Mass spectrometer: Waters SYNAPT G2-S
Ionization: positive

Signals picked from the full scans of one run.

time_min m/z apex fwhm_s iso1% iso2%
2.22 1023.280 7.7e2 10 61 -
2.22 265.045 6.3e2 12 - -
2.22 237.020 4.1e2 7 - -
2.22 951.269 3.6e2 1 - -
2.22 401.311 6.0e2 3 - -
2.23 1056.271 7.7e2 3 - -
2.23 836.225 4.6e2 9 - -
2.23 253.028 5.2e2 2 - -
2.23 152.115 3.7e2 4 - -
2.23 415.253 3.6e2 3 - -
2.23 346.168 3.7e2 2 - -
2.24 263.100 5.4e2 29 - -
2.25 191.069 7.8e2 15 - -
2.25 261.056 5.3e2 1 - -
2.25 1131.294 4.5e2 5 - -
2.26 491.315 3.6e2 3 - -
2.26 385.280 4.8e2 4 - -
2.26 950.264 6.4e2 13 - -
2.26 688.183 5.9e2 9 - -
2.26 1024.280 5.7e2 5 - -
2.27 1054.273 7.7e2 11 61 -
2.27 237.052 4.5e2 9 - -
2.27 308.987 3.9e2 13 - -
2.30 122.035 6.8e2 3 - -
2.31 1130.296 4.4e2 7 - -
2.31 427.076 3.7e2 5 - -
2.33 459.465 5.1e2 13 - -
2.33 226.175 5.0e2 3 - -
2.33 537.160 4.4e2 6 - -
2.33 1057.268 4.2e2 6 - -
2.33 1022.269 3.7e2 6 - -
2.33 537.152 8.3e2 13 - -
2.33 346.172 7.2e2 12 - -
2.33 876.246 6.2e2 10 - -
2.33 981.243 5.4e2 3 - -
2.33 355.062 4.9e2 5 - -
2.33 951.259 3.8e2 3 - -
2.36 763.201 3.8e2 5 - -
2.39 520.324 4.4e2 4 - -
2.39 564.347 3.9e2 3 - -
2.40 910.243 3.8e2 5 - -
2.41 258.274 7.9e2 6 - -
2.41 800.241 4.1e2 7 - -
2.41 432.271 4.1e2 4 - -
2.41 129.035 4.0e2 5 - -
2.41 263.100 6.7e2 1 - -
2.41 835.228 7.5e2 2 - -
2.41 836.218 6.3e2 7 - -
2.41 1055.277 4.8e2 7 - -
2.42 327.194 3.9e2 2 - -
2.42 983.255 7.2e2 2 - -
2.42 688.190 5.8e2 2 - -
2.42 910.232 4.4e2 1 - -
2.42 253.025 4.0e2 3 - -
2.43 802.233 4.4e2 2 - -
2.43 613.170 6.5e2 10 - -
2.43 1056.277 5.3e2 7 - -
2.43 515.527 4.9e2 4 - -
2.44 887.230 5.1e2 5 33 -
2.44 227.170 3.6e2 2 - -
2.44 1107.288 6.8e2 2 - -
2.44 1105.278 5.1e2 4 75 -
2.47 1107.278 6.3e2 3 - -
2.47 685.174 4.8e2 1 - -
2.47 423.231 3.9e2 3 - -
2.47 198.987 3.8e2 3 - -
2.48 240.227 7.7e2 4 - -
2.48 497.469 4.6e2 1 - -
2.48 762.212 3.9e2 1 - -
2.48 69.044 5.5e2 4 - -
2.48 1108.283 3.8e2 4 75 -
2.49 343.278 4.7e2 2 - -
2.49 408.338 4.4e2 2 - -
2.49 450.362 4.3e2 2 - -
2.50 1106.288 4.7e2 6 - -
2.50 139.999 3.9e2 2 - -
2.50 386.818 6.6e2 1 - -
2.50 289.288 4.8e2 2 - -
2.50 267.768 4.8e2 1 - -
2.51 343.777 4.0e2 3 - -
2.51 364.796 7.4e2 2 41 -
2.51 71.048 5.1e2 11 - -
2.51 873.252 4.1e2 3 - -
2.51 834.209 4.0e2 1 - -
2.52 407.838 6.0e2 3 - -
2.52 884.238 5.3e2 2 - -
2.53 236.056 8.4e2 3 - -
2.53 760.206 8.3e2 2 - -
2.53 133.029 4.3e2 11 - -
2.53 1023.291 3.6e2 2 - -
2.53 959.253 6.9e2 1 - -
2.53 884.223 6.2e2 1 48 -
2.53 250.074 3.7e2 2 - -
2.54 386.316 7.7e2 4 - -
2.54 343.274 5.8e2 4 - -
2.54 129.035 5.4e2 3 - -
2.54 947.272 5.2e2 2 - -
2.54 873.244 7.6e2 2 - -
2.54 321.755 4.3e2 5 - -
2.54 310.807 3.9e2 2 - -
2.54 129.034 4.3e2 3 - -
2.55 1107.286 4.0e2 5 - -
2.55 78.983 8.2e2 5 - -
2.55 429.357 4.8e2 5 85 -
2.55 833.230 6.5e2 2 - -
2.55 949.252 5.2e2 1 - -
2.56 103.019 5.2e2 3 - -
2.56 115.019 6.6e2 2 - -
2.56 263.100 6.0e2 9 - -
2.56 1097.311 5.0e2 1 - -
2.56 265.045 4.3e2 12 - -
2.56 950.273 3.7e2 1 - -
2.56 1023.278 6.1e2 4 - -
2.56 486.492 6.0e2 3 - -
2.56 1033.277 3.9e2 2 - -
2.56 411.101 3.7e2 3 - -
2.57 1055.279 6.8e2 2 - -
2.57 761.191 4.2e2 2 - -
2.57 297.143 3.8e2 3 - -
2.57 876.241 3.7e2 2 - -
2.57 515.527 4.0e2 3 - -
2.57 1054.268 6.3e2 3 - -
2.57 119.014 5.3e2 8 - -
2.57 214.249 4.3e2 6 - -
2.58 237.020 7.3e2 11 - -
2.58 762.202 4.4e2 7 - -
2.58 1021.276 7.6e2 6 - -
2.59 687.185 5.0e2 6 - -
2.59 910.240 4.7e2 11 - -
2.59 261.055 8.0e2 16 - -
2.59 1096.292 6.1e2 2 - -
2.60 279.130 5.4e2 5 - -
2.60 237.054 5.0e2 8 - -
2.60 250.073 4.2e2 6 - -
2.60 361.084 3.6e2 8 - -
2.65 161.041 7.0e2 5 - -
2.65 1096.305 8.7e2 4 - -
2.65 873.235 4.4e2 5 - -
2.65 240.263 3.7e2 5 - -
2.65 875.233 3.6e2 7 - -
2.66 1129.302 4.8e2 4 - -
2.66 251.020 3.7e2 1 - -
2.66 876.246 4.7e2 2 - -
2.66 349.105 4.4e2 3 - -
2.66 836.219 3.6e2 7 - -
2.67 909.236 7.6e2 8 - -
2.67 1171.300 4.2e2 1 - -
2.67 336.092 5.8e2 11 - -
2.68 835.226 4.1e2 6 - -
2.68 1169.312 6.0e2 3 - -
2.70 982.242 7.4e2 2 - -
2.70 1098.282 4.8e2 2 - -
2.70 909.238 8.2e2 8 - -
2.70 129.035 4.2e2 3 - -
2.71 1098.310 4.4e2 3 - -
2.71 1095.285 7.6e2 2 - -
2.71 799.228 5.7e2 7 - -
2.71 515.530 5.7e2 2 - -
2.71 1024.291 5.0e2 1 - -
2.71 1025.278 4.8e2 6 - -
2.71 610.159 4.3e2 1 - -
2.71 237.021 4.1e2 1 - -
2.72 761.202 7.2e2 10 - -
2.72 1132.286 5.1e2 2 - -
2.72 801.232 3.8e2 7 46 -
2.73 801.221 3.6e2 4 - -
2.74 160.043 8.0e2 1 - -
2.74 800.228 4.9e2 2 - -
2.74 908.248 6.3e2 1 - -
2.74 1058.276 6.0e2 6 - -
2.74 984.254 5.3e2 14 - -
2.75 361.086 4.6e2 10 - -
2.76 1099.298 6.8e2 6 53 -
2.78 536.152 6.1e2 6 - -
2.78 687.190 5.8e2 8 - -
2.78 1173.310 5.1e2 11 - -
2.80 141.034 5.6e2 3 - -
2.82 1024.285 8.0e2 5 - -
2.83 161.044 4.5e2 5 - -
2.86 611.174 6.4e2 3 - -
2.87 550.612 4.0e2 4 - -
2.87 836.218 5.0e2 3 - -
2.87 951.267 5.3e2 5 46 -
2.88 236.055 6.0e2 3 - -
2.88 876.236 5.0e2 2 - -
2.88 258.273 4.6e2 4 - -
2.88 1132.275 3.6e2 1 - -
2.88 98.974 5.7e2 10 - -
2.88 874.231 4.5e2 6 - -
2.88 909.230 6.6e2 3 - -
2.89 835.230 3.8e2 1 - -
2.89 515.525 6.8e2 16 - -
2.89 240.263 6.1e2 8 - -
2.90 1173.316 6.7e2 4 - -
2.90 1099.292 5.2e2 5 - -
2.90 161.041 4.7e2 3 - -
2.90 152.115 3.9e2 7 - -
2.90 910.235 5.6e2 7 - -
2.90 538.154 4.1e2 4 47 -
2.91 1170.326 8.3e2 6 - -
